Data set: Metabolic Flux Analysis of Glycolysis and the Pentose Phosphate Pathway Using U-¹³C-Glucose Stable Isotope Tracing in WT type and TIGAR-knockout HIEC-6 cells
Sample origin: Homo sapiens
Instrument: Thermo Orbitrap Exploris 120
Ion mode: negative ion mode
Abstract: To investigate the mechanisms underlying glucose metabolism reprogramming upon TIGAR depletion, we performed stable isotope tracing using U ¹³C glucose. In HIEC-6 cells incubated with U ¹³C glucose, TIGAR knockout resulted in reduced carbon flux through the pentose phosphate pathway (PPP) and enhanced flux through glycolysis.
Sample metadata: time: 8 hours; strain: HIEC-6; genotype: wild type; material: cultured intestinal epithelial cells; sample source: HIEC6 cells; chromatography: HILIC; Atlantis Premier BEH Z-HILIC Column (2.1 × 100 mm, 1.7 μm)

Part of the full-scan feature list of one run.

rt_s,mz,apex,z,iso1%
397,113.015,1.8e5,-,-
397,334.026,6.6e5,2,36
397,306.077,6.5e5,1,11
397,402.995,5.0e5,-,-
397,380.963,3.9e5,-,-
397,655.109,3.6e5,-,-
397,197.895,3.2e5,-,-
397,603.472,2.1e5,2,100
397,427.851,2.0e5,-,-
397,296.063,1.7e5,1,34
397,78.959,8.4e5,-,-
397,281.038,8.0e5,-,-
397,599.900,2.7e5,-,-
397,504.943,2.5e5,-,-
398,564.952,3.0e5,-,-
398,120.032,1.9e5,-,-
398,538.881,3.6e5,-,-
398,117.929,1.2e6,-,-
398,111.020,3.4e5,-,-
398,269.436,3.4e5,-,-
398,442.017,2.8e5,-,-
398,598.902,3.3e5,-,-
399,132.900,3.9e5,-,-
399,137.892,2.9e5,-,-
399,316.779,2.6e5,-,-
400,561.861,3.7e5,-,-
400,276.821,3.3e5,-,-
400,177.903,3.6e5,-,-
401,192.911,1.1e6,-,-
401,114.934,6.7e5,-,-
402,292.837,3.1e5,1,20
402,176.895,9.4e5,-,-
402,114.934,7.2e5,-,-
402,190.986,2.0e5,-,-
402,168.989,5.4e5,-,-
403,214.859,1.1e6,-,-
403,99.926,4.2e5,-,-
403,177.903,3.2e5,-,-
404,118.927,4.0e5,-,-
404,192.911,1.2e6,-,-
405,168.989,5.4e5,-,-
405,601.009,1.7e5,1,16
405,585.047,7.3e5,1,11
405,117.929,1.7e6,-,-
405,579.027,8.2e5,1,19
405,132.900,3.8e5,-,-
405,173.104,3.3e5,-,-
406,191.984,5.2e5,1,8
406,134.047,1.9e5,-,-
407,141.017,1.0e6,-,-
407,192.911,1.4e6,-,-
408,117.929,1.8e6,-,-
408,114.934,8.2e5,-,-
408,192.911,1.4e6,-,-
408,131.083,9.3e5,-,-
408,196.904,4.2e5,-,-
408,238.969,1.8e5,-,-
409,194.900,2.6e5,-,-
409,131.083,1.1e6,1,6
409,369.198,1.7e5,-,-
409,168.989,5.5e5,-,-
409,99.926,3.7e5,-,-
409,176.895,1.2e6,-,-
409,194.900,2.2e5,-,-
410,114.934,8.6e5,-,-
410,78.959,3.4e5,-,-
410,177.895,1.9e5,-,-
410,191.984,5.2e5,-,-
410,255.107,4.3e5,1,11
410,290.043,3.1e5,-,-
410,120.032,2.0e5,-,-
411,289.045,2.1e5,1,15
411,141.017,1.1e6,-,-
411,177.903,4.4e5,-,-
412,99.926,4.1e5,-,-
412,116.972,1.8e5,-,-
412,191.984,5.2e5,-,-
412,192.911,1.5e6,-,-
412,118.927,5.5e5,-,-
412,132.900,3.7e5,-,-
412,194.900,2.1e5,-,-
413,168.989,4.9e5,-,-
413,177.903,4.1e5,-,-
413,194.912,2.5e5,-,-
414,192.911,1.4e6,-,-
414,168.989,5.0e5,-,-
414,141.017,1.1e6,-,-
415,78.959,3.0e5,-,-
415,114.934,7.9e5,-,-
416,99.926,3.4e5,-,-
417,236.971,1.1e6,-,-
418,191.984,5.1e5,-,-
418,158.939,9.3e5,1,3
418,135.895,7.0e5,-,-
418,99.926,3.7e5,-,-
418,168.989,5.6e5,-,-
418,199.851,2.5e5,-,-
419,369.925,1.7e5,-,-
419,218.852,3.3e5,-,-
419,199.851,2.6e5,-,-
419,276.821,2.4e5,1,27
420,295.831,5.4e5,-,-
420,292.837,2.2e5,-,-
420,117.929,1.6e6,-,-
420,177.903,3.0e5,-,-
420,199.851,2.6e5,-,-
421,141.017,1.1e6,-,-
421,214.859,5.4e5,-,-
421,132.900,3.5e5,-,-
421,370.923,1.9e5,-,-
421,168.989,5.6e5,-,-
421,192.911,1.2e6,-,-
421,177.903,3.0e5,-,-
421,145.098,2.3e5,-,-
422,96.970,3.2e5,-,-
422,137.892,2.4e5,-,-
422,199.851,2.2e5,-,-
423,118.927,4.4e5,-,-
423,145.098,9.3e5,-,-
423,176.895,1.1e6,-,-
424,177.903,3.7e5,-,-
424,78.959,2.8e5,-,-
424,192.911,1.5e6,-,-
424,114.934,8.4e5,-,-
424,118.927,5.0e5,-,-
424,99.926,4.1e5,-,-
424,137.892,2.5e5,-,-
424,194.901,2.1e5,-,-
424,116.926,1.7e5,-,-
425,176.895,1.1e6,-,-
425,78.959,2.5e5,-,-
425,238.913,2.9e5,-,-
425,196.910,5.1e5,-,-
425,194.911,3.5e5,-,-
426,114.934,8.6e5,-,-
426,196.903,7.4e5,-,-
426,408.142,2.1e5,-,-
426,154.947,2.5e5,-,-
426,240.871,2.0e5,-,-
427,322.058,5.3e5,-,-
427,100.934,2.7e5,-,-
427,201.071,2.6e5,-,-
427,172.958,1.7e5,-,-
427,177.903,4.8e5,-,-
427,191.984,4.8e5,-,-
427,192.911,1.7e6,-,-
427,114.934,8.5e5,-,-
427,304.979,5.3e5,-,-
427,314.930,2.3e5,-,-
427,115.921,1.8e5,-,-
427,177.895,1.8e5,-,-
427,168.989,5.4e5,-,-
427,262.037,1.8e5,-,-
428,321.060,2.2e5,1,13
428,192.911,1.6e6,-,-
428,176.895,1.3e6,-,-
428,284.920,2.1e5,-,-
428,146.102,1.7e5,-,-
428,236.953,1.1e6,-,-
428,168.989,5.5e5,-,-
428,237.953,2.0e5,1,14
428,261.039,2.0e5,-,-
429,135.895,6.2e5,-,-
429,227.101,3.0e5,1,14
430,177.903,4.6e5,-,-
430,135.895,8.2e5,-,-
430,118.927,5.2e5,-,-
431,176.895,1.2e6,-,-
431,177.903,4.0e5,-,-
431,137.892,2.9e5,-,-
431,168.989,6.1e5,-,-
431,99.926,3.2e5,-,-
432,176.895,1.1e6,-,-
432,199.851,1.8e5,-,-
432,158.939,8.8e5,-,-
432,145.098,1.2e6,-,-
433,99.926,3.0e5,-,-
433,191.984,4.5e5,-,-
433,114.934,7.7e5,-,-
433,168.989,6.5e5,-,-
433,194.900,2.1e5,-,-
434,132.900,4.0e5,-,-
434,99.926,3.7e5,-,-
434,168.989,6.0e5,-,-
435,145.098,7.4e5,-,-
435,114.934,8.2e5,-,-
435,199.851,2.3e5,-,-
436,177.903,3.2e5,-,-
437,191.984,4.3e5,-,-
437,117.929,1.7e6,-,-
437,168.989,5.6e5,-,-
438,141.017,1.0e6,-,-
438,135.895,6.4e5,-,-
438,194.900,1.9e5,-,-
439,192.911,1.1e6,-,-
439,176.895,8.2e5,-,-
439,158.939,8.7e5,-,-
439,137.892,2.5e5,-,-
440,238.836,1.7e5,-,-
440,99.926,3.3e5,-,-
440,114.934,7.5e5,-,-
440,191.984,4.4e5,-,-
441,117.929,1.6e6,-,-
441,199.851,2.9e5,-,-
441,96.970,2.4e5,-,-
441,168.989,6.5e5,-,-
442,192.911,9.8e5,-,-
442,191.984,4.1e5,-,-
443,141.017,9.8e5,-,-
443,132.900,3.9e5,-,-
443,99.926,3.2e5,-,-
444,214.859,5.5e5,-,-
444,191.984,4.6e5,-,-
444,117.929,1.5e6,-,-
445,337.796,1.8e5,-,-
445,234.872,1.9e5,-,-
445,340.796,2.5e5,-,-
446,240.871,3.1e5,-,-
446,78.959,2.1e5,-,-
446,191.984,3.8e5,-,-
446,177.903,2.6e5,-,-
446,141.017,1.0e6,-,-
446,116.972,2.2e5,-,-
446,218.852,2.9e5,-,-
446,338.795,1.9e5,-,-
447,132.900,3.1e5,-,-
447,237.871,2.0e5,-,-
447,192.911,8.6e5,-,-
447,176.895,6.9e5,-,-
447,118.927,3.9e5,-,-
447,137.892,2.5e5,-,-
447,276.821,2.3e5,-,-
447,168.989,5.9e5,-,-
448,238.870,2.1e5,-,-
448,78.959,2.0e5,-,-
448,114.934,7.2e5,-,-
448,132.900,3.5e5,-,-
449,117.929,1.5e6,-,-
449,99.926,3.3e5,-,-
449,199.851,2.7e5,-,-
449,292.837,2.4e5,-,-
449,192.911,8.6e5,-,-
450,141.017,1.0e6,-,-
450,176.895,6.7e5,-,-
450,191.984,4.3e5,-,-
450,114.934,5.9e5,-,-
451,295.831,5.7e5,-,-
451,118.927,4.1e5,-,-
451,99.926,2.9e5,-,-
451,168.989,5.6e5,-,-
452,192.911,8.7e5,-,-
452,117.929,1.5e6,-,-
452,99.926,3.3e5,-,-
452,141.017,1.1e6,-,-
453,114.934,7.1e5,-,-
454,114.934,6.9e5,-,-
454,137.892,2.7e5,1,6
454,118.927,3.8e5,-,-
454,199.851,2.4e5,-,-
454,99.926,2.9e5,-,-
454,214.859,5.1e5,-,-
454,177.903,2.3e5,-,-
455,73.029,1.9e5,-,-
456,117.929,1.5e6,-,-
456,135.895,6.8e5,-,-
456,118.927,4.2e5,-,-
456,168.989,6.3e5,-,-
456,190.986,1.8e5,-,-
457,141.017,1.0e6,-,-
457,192.911,8.2e5,-,-
457,176.895,6.6e5,-,-
457,114.934,6.1e5,-,-
457,137.892,2.6e5,-,-
457,118.927,3.7e5,-,-
458,99.926,2.6e5,-,-
459,117.929,1.5e6,-,-
459,141.017,1.1e6,-,-
459,114.934,6.9e5,-,-
459,99.926,3.0e5,-,-
459,192.911,7.9e5,-,-
460,117.929,1.5e6,-,-
460,168.989,6.8e5,-,-
460,118.927,3.8e5,-,-
461,78.959,2.0e5,-,-
462,192.911,7.6e5,-,-
462,117.929,1.5e6,-,-
462,191.984,4.3e5,-,-
463,117.929,1.5e6,-,-
463,114.934,6.5e5,-,-
464,132.900,2.9e5,-,-
464,201.025,2.3e5,-,-
464,117.929,1.5e6,-,-
464,141.017,1.1e6,-,-
464,135.895,6.8e5,-,-
465,114.934,5.6e5,-,-
465,96.970,1.8e5,-,-
465,192.911,7.2e5,-,-
466,114.934,6.2e5,-,-
466,132.900,3.2e5,-,-
466,137.892,2.4e5,-,-
466,199.851,1.9e5,-,-
466,99.926,3.2e5,-,-
467,199.851,2.1e5,-,-
467,168.989,6.7e5,-,-
468,73.029,1.9e5,-,-
469,99.926,3.0e5,-,-
469,117.929,1.4e6,-,-
469,135.895,6.7e5,-,-
469,176.895,4.7e5,-,-
469,118.927,3.7e5,-,-
469,116.972,2.4e5,-,-
470,192.911,7.2e5,-,-
470,233.867,2.1e5,-,-
471,117.929,1.4e6,-,-
471,132.900,3.2e5,-,-
472,168.989,6.1e5,-,-
472,192.911,6.8e5,-,-
472,114.934,6.6e5,-,-
473,201.025,2.3e5,-,-
473,176.895,5.1e5,-,-
474,117.929,1.4e6,-,-
474,132.900,3.0e5,-,-
474,192.911,6.3e5,-,-
474,191.984,3.6e5,-,-
475,114.934,6.2e5,-,-
475,118.927,3.5e5,-,-
475,137.892,2.5e5,-,-
476,132.900,3.2e5,-,-
477,118.927,3.4e5,-,-
477,116.972,3.0e5,-,-
478,191.984,3.4e5,-,-
479,114.934,6.2e5,-,-
479,132.900,2.9e5,-,-
479,117.929,1.3e6,-,-
479,99.926,2.9e5,-,-
480,118.927,3.2e5,-,-
480,168.989,6.6e5,-,-
480,73.029,1.8e5,-,-
480,99.926,2.6e5,-,-
480,117.929,1.3e6,-,-
481,137.892,2.2e5,-,-
481,99.926,2.7e5,-,-
481,191.984,3.0e5,-,-
482,135.895,7.4e5,-,-
482,168.989,7.2e5,-,-
482,118.927,3.6e5,-,-
482,117.929,1.3e6,-,-
482,114.934,6.3e5,-,-
483,141.017,1.0e6,-,-
483,176.895,4.8e5,-,-
483,191.984,3.2e5,-,-
483,201.025,2.0e5,-,-
484,176.895,4.2e5,-,-
484,117.929,1.3e6,-,-
484,168.989,6.6e5,-,-
484,118.927,3.8e5,-,-
485,141.017,1.0e6,-,-
485,114.934,6.2e5,-,-
485,132.900,3.1e5,-,-
485,120.032,1.8e5,-,-
485,168.989,6.4e5,-,-
485,132.900,3.1e5,-,-
486,114.934,6.1e5,-,-
486,73.029,1.8e5,-,-
486,135.895,7.0e5,-,-
486,117.929,1.3e6,-,-
486,141.017,1.0e6,-,-
487,118.927,3.5e5,-,-
487,114.934,5.3e5,-,-
487,137.892,2.4e5,-,-
488,135.895,6.9e5,-,-
488,168.989,7.2e5,-,-
488,118.927,3.4e5,-,-
489,117.929,1.3e6,-,-
489,114.934,6.0e5,-,-
489,99.926,2.7e5,-,-
490,176.895,3.8e5,-,-
490,117.929,1.3e6,-,-
490,135.895,6.6e5,-,-
491,118.927,3.7e5,-,-
492,132.900,2.9e5,-,-
492,120.032,1.9e5,-,-
493,168.989,7.0e5,-,-
493,114.934,6.0e5,-,-
493,137.892,2.2e5,-,-
493,117.929,1.3e6,-,-
493,135.895,7.2e5,-,-
493,132.900,3.5e5,-,-
494,118.927,3.3e5,-,-
494,137.892,2.1e5,-,-
495,117.929,1.2e6,-,-
497,191.984,2.6e5,-,-
497,118.927,3.3e5,-,-
498,117.929,1.3e6,-,-
498,114.934,5.7e5,-,-
498,99.926,2.6e5,-,-
498,120.032,1.8e5,-,-
499,211.929,2.1e5,-,-
500,132.900,3.1e5,-,-
500,191.984,2.9e5,-,-
